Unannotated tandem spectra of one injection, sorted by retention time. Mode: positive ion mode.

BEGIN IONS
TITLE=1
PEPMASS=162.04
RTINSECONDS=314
57.9323 22
58.9415 19
70.0643 12
72.9366 12
73.0281 100
98.9604 16
102.9449 2
116.0686 30
120.9551 14
126.9690 2
143.9580 8
144.0612 10
END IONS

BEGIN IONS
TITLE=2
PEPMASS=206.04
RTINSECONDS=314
56.9671 17
66.9846 8
81.0001 7
91.0527 12
95.0835 42
105.0669 16
118.0688 11
123.0766 31
133.1016 9
135.0120 12
161.0252 19
163.0444 13
181.0536 100
189.0224 23
END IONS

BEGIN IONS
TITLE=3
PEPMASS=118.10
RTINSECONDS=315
54.9398 3
55.0533 2
55.9346 31
56.9419 2
58.0647 74
59.0735 31
59.9299 6
71.9284 41
72.0826 4
72.9364 100
76.9250 6
89.9393 18
END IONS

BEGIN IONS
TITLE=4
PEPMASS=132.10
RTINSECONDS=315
51.0234 2
55.9350 22
62.9290 17
71.9282 23
72.9355 43
73.9378 12
89.9406 14
90.9018 100
90.9399 4
103.9556 10
113.9627 17
END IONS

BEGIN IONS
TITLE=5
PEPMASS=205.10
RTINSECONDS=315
71.0610 17
77.0371 35
81.0684 12
82.0753 24
96.0892 32
106.0746 20
124.0835 74
134.0726 31
137.0530 47
152.0735 49
163.9673 13
170.0845 13
170.0933 48
188.0681 100
END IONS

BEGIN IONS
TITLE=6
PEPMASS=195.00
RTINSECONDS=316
93.0720 42
131.0847 25
132.9400 25
135.1174 100
149.0728 26
177.0798 29
END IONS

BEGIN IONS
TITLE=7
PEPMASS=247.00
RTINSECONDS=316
59.0503 34
61.0751 34
123.0817 49
169.0850 38
172.8654 77
187.0899 60
205.8769 63
205.9210 53
229.0373 100
END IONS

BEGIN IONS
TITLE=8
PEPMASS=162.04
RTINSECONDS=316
55.9358 4
56.9611 5
70.0657 11
70.9422 4
73.0276 100
98.9645 3
102.9393 5
103.0411 2
113.9634 5
116.0710 54
118.9140 9
146.0979 6
END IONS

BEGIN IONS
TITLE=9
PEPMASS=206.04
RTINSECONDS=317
55.9361 8
81.0711 71
102.0626 43
144.0798 38
151.0754 39
160.1094 100
160.1196 13
169.0853 27
181.0475 57
188.0709 43
END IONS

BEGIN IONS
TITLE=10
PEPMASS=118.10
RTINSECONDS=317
55.0521 3
55.9335 28
57.8879 3
58.0646 69
58.9525 3
59.0733 15
59.9312 7
71.9294 29
72.9362 100
76.9266 8
76.9362 4
89.9384 31
END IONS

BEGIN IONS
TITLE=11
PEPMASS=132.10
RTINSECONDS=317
55.9342 13
56.9406 2
62.9292 19
71.9276 12
72.9367 25
73.9378 10
86.0960 4
89.9374 8
90.9026 100
90.9424 21
113.9565 15
113.9668 3
END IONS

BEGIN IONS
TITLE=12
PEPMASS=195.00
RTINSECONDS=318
77.0378 20
93.0646 11
135.0455 27
136.0496 100
149.0746 56
149.0902 14
152.0598 28
177.1665 91
END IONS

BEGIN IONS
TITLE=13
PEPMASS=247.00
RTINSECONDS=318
79.0516 100
115.0751 30
135.1136 98
170.9894 37
201.1182 80
205.9157 40
END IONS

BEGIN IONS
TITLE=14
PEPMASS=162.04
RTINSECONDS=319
57.9309 1
70.0663 15
73.0273 100
77.0371 5
102.9293 2
102.9422 2
103.0381 2
116.0689 47
144.0695 12
END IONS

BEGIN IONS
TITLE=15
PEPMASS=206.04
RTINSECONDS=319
55.0527 15
56.0571 7
83.0474 10
84.0532 7
101.0611 10
102.0636 23
111.0410 21
111.0514 8
112.0467 9
130.0614 14
131.0715 39
144.0850 21
160.1143 100
188.1037 12
END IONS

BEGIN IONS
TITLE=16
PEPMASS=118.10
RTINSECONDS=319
55.9339 37
56.9430 5
57.9368 2
58.0645 93
59.0729 16
59.9328 5
71.9270 37
72.9365 100
76.9300 18
89.9363 5
89.9429 8
END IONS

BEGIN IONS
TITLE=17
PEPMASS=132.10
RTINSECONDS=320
55.9337 17
56.9324 3
62.9292 11
71.9269 11
72.9363 39
73.9370 13
86.0924 4
86.1034 2
89.9394 7
90.9025 100
90.9390 7
103.9543 3
113.9490 5
113.9641 9
END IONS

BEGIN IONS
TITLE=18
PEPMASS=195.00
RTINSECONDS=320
77.0356 37
80.0550 22
108.0523 6
121.0833 13
149.0814 100
163.0788 15
177.0892 48
185.0065 33
END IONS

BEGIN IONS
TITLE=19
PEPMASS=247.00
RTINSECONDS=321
127.0375 11
187.0949 55
201.1221 100
205.9844 43
END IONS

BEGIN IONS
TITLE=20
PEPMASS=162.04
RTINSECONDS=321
57.9309 4
57.9389 5
58.9417 5
70.0635 7
73.0282 100
82.0110 1
84.9605 1
99.9686 6
116.0688 46
END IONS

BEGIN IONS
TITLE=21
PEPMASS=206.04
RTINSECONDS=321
56.0578 4
83.0471 10
102.0661 4
130.0665 51
131.0699 30
146.8990 4
158.1009 9
160.1134 100
188.1137 10
END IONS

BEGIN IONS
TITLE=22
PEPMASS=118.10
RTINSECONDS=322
55.9337 29
58.0650 89
59.0734 15
59.9294 7
61.9286 3
71.9294 37
72.0821 4
72.9372 100
76.9284 10
89.9361 30
END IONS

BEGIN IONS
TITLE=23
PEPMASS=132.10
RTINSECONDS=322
55.9335 13
56.9309 4
62.9272 13
71.9284 11
72.9363 39
73.9371 13
86.0959 6
89.0369 3
89.9384 4
90.9029 100
90.9397 8
113.9564 6
113.9655 2
117.0587 4
END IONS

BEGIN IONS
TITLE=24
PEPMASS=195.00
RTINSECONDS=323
79.0547 16
108.0522 18
136.0490 34
149.0949 100
177.0930 8
END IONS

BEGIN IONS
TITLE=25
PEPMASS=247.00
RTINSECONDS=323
124.0877 100
END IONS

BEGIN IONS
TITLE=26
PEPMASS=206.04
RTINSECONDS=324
133.0955 13
146.0567 20
160.1086 100
END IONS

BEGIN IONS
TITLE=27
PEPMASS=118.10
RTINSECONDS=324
55.9341 26
56.9393 4
58.0649 65
59.0720 21
59.9234 3
59.9301 4
71.9283 22
72.9361 100
76.9287 12
89.9388 24
100.9419 4
END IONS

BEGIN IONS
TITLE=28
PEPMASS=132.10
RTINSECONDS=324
55.9340 16
61.9291 2
62.9281 10
68.9371 2
71.9269 16
71.9360 2
72.9339 34
73.9379 35
77.0389 5
89.9414 11
90.9019 100
90.9364 5
113.9546 5
113.9664 5
END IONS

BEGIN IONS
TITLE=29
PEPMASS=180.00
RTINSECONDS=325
73.0270 100
END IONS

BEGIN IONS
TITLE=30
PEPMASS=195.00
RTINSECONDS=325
55.9331 22
93.0693 38
107.0539 61
121.0779 86
136.0419 23
149.1124 24
163.0720 100
176.9352 26
END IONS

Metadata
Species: Mus musculus
MS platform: ABI Sciex 5600 TripleTOF
Genotype: wild type
Material: serum
Treatment: untreated control
This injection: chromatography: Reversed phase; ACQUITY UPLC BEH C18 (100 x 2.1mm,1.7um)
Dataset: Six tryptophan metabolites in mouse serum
